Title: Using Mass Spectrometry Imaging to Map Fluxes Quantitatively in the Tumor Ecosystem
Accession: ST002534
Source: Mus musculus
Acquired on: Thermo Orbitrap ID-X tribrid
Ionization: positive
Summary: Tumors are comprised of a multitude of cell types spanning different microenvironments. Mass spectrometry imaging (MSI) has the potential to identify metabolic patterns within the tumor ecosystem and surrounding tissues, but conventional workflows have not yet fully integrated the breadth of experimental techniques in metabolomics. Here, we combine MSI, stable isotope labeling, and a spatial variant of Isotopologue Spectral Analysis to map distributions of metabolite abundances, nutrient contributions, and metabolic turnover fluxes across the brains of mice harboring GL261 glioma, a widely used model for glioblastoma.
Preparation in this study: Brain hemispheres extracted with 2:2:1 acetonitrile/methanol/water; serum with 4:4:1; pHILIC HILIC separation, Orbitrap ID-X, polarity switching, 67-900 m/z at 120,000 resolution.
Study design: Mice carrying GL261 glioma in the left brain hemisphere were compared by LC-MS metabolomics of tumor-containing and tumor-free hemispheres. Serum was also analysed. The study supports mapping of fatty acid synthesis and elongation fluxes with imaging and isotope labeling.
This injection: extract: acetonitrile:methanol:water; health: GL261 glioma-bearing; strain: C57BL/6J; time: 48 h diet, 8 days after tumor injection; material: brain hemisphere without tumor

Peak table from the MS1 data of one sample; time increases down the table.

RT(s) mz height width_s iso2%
46 718.539 4.8e4 22 -
46 756.554 4.1e4 17 -
46 847.642 3.7e4 8 -
47 84.955 6.4e4 10 -
47 820.585 6.0e4 17 -
47 98.984 4.5e4 8 -
47 184.073 4.5e4 13 -
47 89.730 3.9e4 10 -
49 301.165 7.6e4 12 -
49 190.145 7.3e4 13 -
49 826.654 6.8e4 15 -
49 87.735 6.0e4 10 -
49 89.842 4.8e4 8 -
49 816.647 4.4e4 18 -
49 87.286 4.1e4 8 -
49 139.112 3.9e4 13 -
49 460.290 3.3e4 18 -
49 118.065 2.7e4 13 -
51 753.633 7.5e4 10 -
51 703.575 7.1e4 10 -
51 823.645 7.0e4 12 -
51 744.591 6.8e4 13 -
54 384.296 6.8e4 8 -
54 315.134 6.2e4 8 -
54 295.117 6.1e4 13 -
54 288.253 6.0e4 7 -
54 403.130 5.3e4 8 -
54 135.080 4.5e4 14 -
54 91.054 3.9e4 24 -
54 109.101 2.3e4 8 -
56 175.132 6.9e4 10 -
56 460.269 6.6e4 10 -
56 397.201 5.7e4 8 -
56 450.358 5.6e4 14 -
56 286.310 4.6e4 10 -
56 295.211 4.3e4 8 -
56 349.135 3.9e4 7 -
56 478.380 3.7e4 14 -
56 593.364 3.6e4 10 -
56 209.154 3.6e4 8 -
56 101.060 2.9e4 10 -
56 227.164 2.6e4 8 -
56 294.243 2.3e4 7 -
57 344.141 7.5e4 8 -
57 270.191 6.8e4 8 -
57 186.149 6.3e4 7 -
57 335.104 5.7e4 7 -
57 319.109 5.6e4 8 -
57 288.180 5.5e4 14 -
57 284.170 4.3e4 7 -
57 505.302 4.2e4 8 -
57 617.201 4.0e4 7 -
59 464.314 7.5e4 12 -
59 507.377 6.9e4 10 -
59 223.154 6.9e4 7 -
59 527.381 6.4e4 12 -
59 298.186 6.2e4 7 -
59 200.164 4.9e4 8 -
59 466.329 4.4e4 15 -
59 80.049 4.3e4 29 -
59 814.632 4.2e4 12 -
59 155.107 2.4e4 12 -
61 510.387 7.3e4 10 -
61 454.293 7.1e4 10 -
61 505.370 6.9e4 10 -
61 230.248 6.8e4 9 -
61 410.376 6.1e4 10 -
61 172.133 4.9e4 5 -
61 382.344 4.9e4 7 -
61 502.359 4.7e4 9 -
61 503.363 4.2e4 12 -
61 494.324 4.2e4 12 -
61 408.369 3.8e4 16 -
61 406.362 3.7e4 10 -
61 212.164 3.6e4 8 -
61 103.075 3.4e4 10 -
61 432.280 3.1e4 9 -
61 97.065 2.7e4 14 -
62 312.202 7.5e4 7 -
62 166.086 5.4e4 5 -
62 513.397 5.3e4 10 -
62 504.367 5.2e4 16 -
62 380.337 4.6e4 9 -
62 95.085 3.4e4 7 -
62 203.085 2.1e4 9 -
64 105.045 5.7e4 36 -
64 138.091 5.3e4 12 -
64 118.065 5.2e4 15 -
64 111.044 4.5e4 7 -
64 89.059 4.4e4 12 -
64 194.084 4.1e4 9 -
64 87.044 3.9e4 14 -
64 202.180 2.9e4 16 -
66 788.544 2.6e4 9 -
66 86.060 2.6e4 9 -
66 217.107 2.6e4 11 -
66 102.127 1.8e4 17 -
68 812.545 2.6e4 11 -
68 139.050 2.5e4 9 -
68 662.572 2.3e4 18 -
68 779.574 2.3e4 11 -
68 812.654 1.6e4 17 -
69 102.128 5.0e4 23 -
69 123.964 2.7e4 7 -
69 118.086 1.1e4 22 -
71 80.049 5.7e4 11 -
71 338.342 4.1e4 15 -
71 530.441 1.2e4 11 -
73 747.573 1.3e4 17 -
73 116.143 1.0e4 13 -
73 253.154 9.9e3 13 -
73 756.591 8.1e3 21 -
75 185.128 1.8e4 16 -
75 703.547 1.2e4 13 -
75 124.052 9.6e3 9 -
75 99.055 6.6e3 30 -
77 123.053 4.2e4 7 -
77 203.085 1.8e4 13 -
77 145.133 1.3e4 9 -
77 793.632 1.1e4 11 -
77 190.396 4.2e3 13 -
79 80.049 2.4e4 17 -
79 745.557 6.3e3 36 -
79 100.075 5.6e3 17 -
81 96.044 1.7e4 11 -
81 106.052 1.3e4 13 -
81 788.591 1.3e4 13 -
81 116.143 1.2e4 11 -
81 153.066 8.6e3 13 -
81 154.050 8.0e3 9 -
81 759.636 7.2e3 30 -
81 709.548 6.8e3 11 -
81 107.060 5.8e3 19 -
81 814.687 5.7e3 25 -
83 173.479 2.8e4 11 -
83 132.056 1.6e4 11 -
83 90.091 1.4e4 25 -
83 145.133 1.4e4 8 -
83 83.060 1.0e4 9 -
83 131.118 8.8e3 24 -
84 304.300 1.7e4 8 -
84 108.068 4.7e3 19 -
86 133.063 1.4e4 21 -
88 122.095 4.4e4 9 -
88 188.070 7.3e3 25 -
88 88.076 4.5e3 15 -
88 782.539 4.4e3 21 -
88 383.218 3.9e3 19 -
88 163.075 3.9e3 25 -
90 81.044 4.1e4 19 -
90 79.041 4.0e4 19 -
90 203.086 2.0e4 25 -
90 132.056 1.6e4 23 -
90 127.073 1.3e4 8 -
90 781.593 6.8e3 40 -
90 797.569 6.5e3 19 -
92 102.128 4.4e4 80 -
92 130.159 2.5e4 23 -
92 138.091 2.0e4 9 -
92 83.060 1.0e4 15 -
92 118.086 1.0e4 52 -
92 123.080 8.2e3 24 -
92 74.096 7.7e3 23 -
92 801.662 6.1e3 23 -
92 80.024 4.6e3 37 -
92 162.058 4.5e3 17 -
92 743.533 3.9e3 19 -
92 106.048 3.8e3 19 -
94 108.081 1.2e4 9 -
94 121.086 1.1e4 32 -
94 532.384 7.1e3 30 -
94 536.165 5.7e3 24 -
94 192.138 5.4e3 17 -
94 322.274 4.4e3 19 -
96 734.615 5.8e3 19 -
96 411.379 4.4e3 13 -
96 429.376 4.3e3 13 -
98 100.076 2.5e4 9 -
98 116.143 1.3e4 23 -
98 150.091 1.1e4 8 -
98 139.095 5.5e3 15 -
98 80.037 5.3e3 43 -
98 174.128 4.3e3 15 -
98 313.175 3.8e3 17 -
98 409.372 3.6e3 11 -
100 199.180 1.0e4 28 -
100 151.061 7.8e3 43 -
100 365.207 6.7e3 32 -
100 828.692 6.4e3 23 -
100 332.185 5.7e3 25 -
100 826.676 4.3e3 15 -
101 130.159 2.9e4 61 -
101 123.099 1.7e4 19 -
101 121.966 1.2e4 17 -
101 88.112 1.2e4 8 -
101 93.045 1.0e4 24 -
101 171.149 6.9e3 32 -
101 529.387 6.1e3 11 -
101 125.071 5.6e3 13 -
101 428.365 5.3e3 19 -
